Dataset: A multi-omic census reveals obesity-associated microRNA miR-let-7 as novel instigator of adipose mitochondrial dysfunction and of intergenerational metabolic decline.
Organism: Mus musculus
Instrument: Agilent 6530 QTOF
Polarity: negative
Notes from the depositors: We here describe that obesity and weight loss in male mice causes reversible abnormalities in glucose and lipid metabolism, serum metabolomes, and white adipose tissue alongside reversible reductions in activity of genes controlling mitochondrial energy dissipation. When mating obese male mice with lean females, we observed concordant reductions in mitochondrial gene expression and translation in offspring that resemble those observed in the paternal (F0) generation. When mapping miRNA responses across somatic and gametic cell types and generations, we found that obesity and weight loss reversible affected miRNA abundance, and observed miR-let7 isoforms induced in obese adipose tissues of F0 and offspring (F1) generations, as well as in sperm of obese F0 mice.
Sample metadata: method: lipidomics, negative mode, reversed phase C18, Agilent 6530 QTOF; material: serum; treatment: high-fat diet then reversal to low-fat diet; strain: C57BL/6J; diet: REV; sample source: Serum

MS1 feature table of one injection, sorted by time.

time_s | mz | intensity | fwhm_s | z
127 | 225.004 | 2.4e3 | 11 | -
127 | 312.179 | 2.0e3 | 9 | -
127 | 195.082 | 1.5e3 | 6 | -
127 | 253.137 | 1.2e3 | 21 | -
127 | 174.002 | 3.0e3 | 52 | -
127 | 385.190 | 2.9e3 | 6 | -
127 | 339.213 | 1.9e3 | 8 | -
127 | 325.181 | 1.4e3 | 9 | -
128 | 555.214 | 2.6e3 | 7 | 1
128 | 467.194 | 2.4e3 | 6 | 1
128 | 300.012 | 1.4e3 | 6 | -
128 | 253.033 | 1.4e3 | 19 | -
128 | 359.000 | 1.3e3 | 15 | -
128 | 599.361 | 1.2e3 | 13 | 1
129 | 384.311 | 2.9e3 | 7 | -
130 | 223.140 | 1.2e3 | 2 | -
130 | 500.174 | 1.2e3 | 15 | -
131 | 538.997 | 2.0e3 | 63 | 1
132 | 477.302 | 1.1e3 | 5 | -
132 | 703.002 | 1.3e3 | 27 | -
132 | 448.175 | 1.2e3 | 15 | -
132 | 283.039 | 1.2e3 | 3 | -
132 | 709.020 | 1.1e3 | 19 | -
133 | 221.018 | 1.8e3 | 16 | -
133 | 337.221 | 1.3e3 | 10 | -
134 | 146.973 | 1.8e3 | 23 | -
134 | 134.865 | 1.6e3 | 32 | -
134 | 155.002 | 1.4e3 | 14 | -
134 | 627.017 | 2.0e3 | 29 | -
134 | 233.025 | 1.4e3 | 5 | -
135 | 397.226 | 1.5e3 | 15 | -
135 | 391.203 | 1.3e3 | 5 | -
135 | 448.174 | 1.1e3 | 10 | -
136 | 299.259 | 2.7e3 | 8 | -
136 | 375.186 | 1.1e3 | 5 | -
136 | 225.006 | 2.1e3 | 9 | -
136 | 422.141 | 1.5e3 | 11 | -
137 | 389.289 | 2.9e3 | 52 | -
137 | 195.086 | 1.4e3 | 4 | -
137 | 202.032 | 1.2e3 | 20 | -
137 | 633.033 | 1.1e3 | 18 | -
137 | 545.015 | 2.4e3 | 62 | -
137 | 225.004 | 2.4e3 | 25 | -
137 | 300.008 | 1.4e3 | 35 | -
138 | 523.225 | 1.8e3 | 5 | -
138 | 138.020 | 1.6e3 | 22 | -
138 | 413.197 | 1.2e3 | 7 | -
138 | 523.229 | 1.9e3 | 7 | -
138 | 306.025 | 1.7e3 | 5 | -
138 | 435.208 | 1.4e3 | 5 | -
138 | 605.225 | 1.1e3 | 5 | -
139 | 435.202 | 1.7e3 | 9 | -
139 | 1647.987 | 1.2e3 | 111 | -
139 | 956.976 | 1.2e3 | 83 | -
139 | 517.209 | 1.1e3 | 7 | -
140 | 113.072 | 2.8e3 | 3 | -
140 | 283.033 | 1.2e3 | 10 | -
140 | 983.013 | 1.1e3 | 36 | -
140 | 96.968 | 1.1e3 | 68 | -
141 | 383.222 | 1.9e3 | 7 | -
141 | 555.334 | 1.1e3 | 11 | 1
141 | 265.212 | 1.9e3 | 5 | -
142 | 179.055 | 1.8e3 | 20 | -
142 | 306.028 | 1.6e3 | 13 | -
142 | 195.086 | 1.5e3 | 5 | -
142 | 292.028 | 1.1e3 | 6 | -
143 | 221.007 | 1.3e3 | 9 | -
144 | 217.122 | 2.3e3 | 12 | -
144 | 640.403 | 1.3e3 | 2 | -
144 | 553.422 | 1.2e3 | 7 | 1
144 | 635.424 | 1.1e3 | 2 | -
145 | 722.501 | 1.9e3 | 7 | -
145 | 401.138 | 1.3e3 | 8 | -
145 | 375.192 | 1.2e3 | 8 | -
145 | 321.204 | 3.0e3 | 9 | 1
145 | 851.418 | 2.8e3 | 6 | -
145 | 352.209 | 1.8e3 | 4 | -
145 | 403.205 | 1.8e3 | 9 | 1
145 | 776.435 | 1.7e3 | 6 | 1
145 | 733.203 | 1.3e3 | 8 | -
145 | 325.205 | 1.3e3 | 5 | -
145 | 711.311 | 1.2e3 | 3 | -
145 | 366.232 | 1.1e3 | 6 | -
145 | 317.229 | 1.1e3 | 9 | -
146 | 769.415 | 2.9e3 | 6 | 1
146 | 663.230 | 2.4e3 | 9 | -
146 | 629.311 | 2.3e3 | 8 | -
146 | 594.346 | 1.7e3 | 6 | -
146 | 857.435 | 1.7e3 | 6 | 1
146 | 306.024 | 1.6e3 | 5 | -
146 | 933.423 | 1.4e3 | 7 | 1
146 | 1045.620 | 1.3e3 | 5 | 1
146 | 963.616 | 1.3e3 | 4 | 1
146 | 223.139 | 1.3e3 | 6 | -
146 | 651.199 | 1.2e3 | 10 | 1
146 | 741.509 | 2.9e3 | 6 | 1
146 | 471.196 | 2.6e3 | 8 | 1
146 | 349.207 | 2.5e3 | 7 | 1
146 | 887.629 | 2.3e3 | 5 | 1
146 | 605.409 | 2.1e3 | 5 | 1
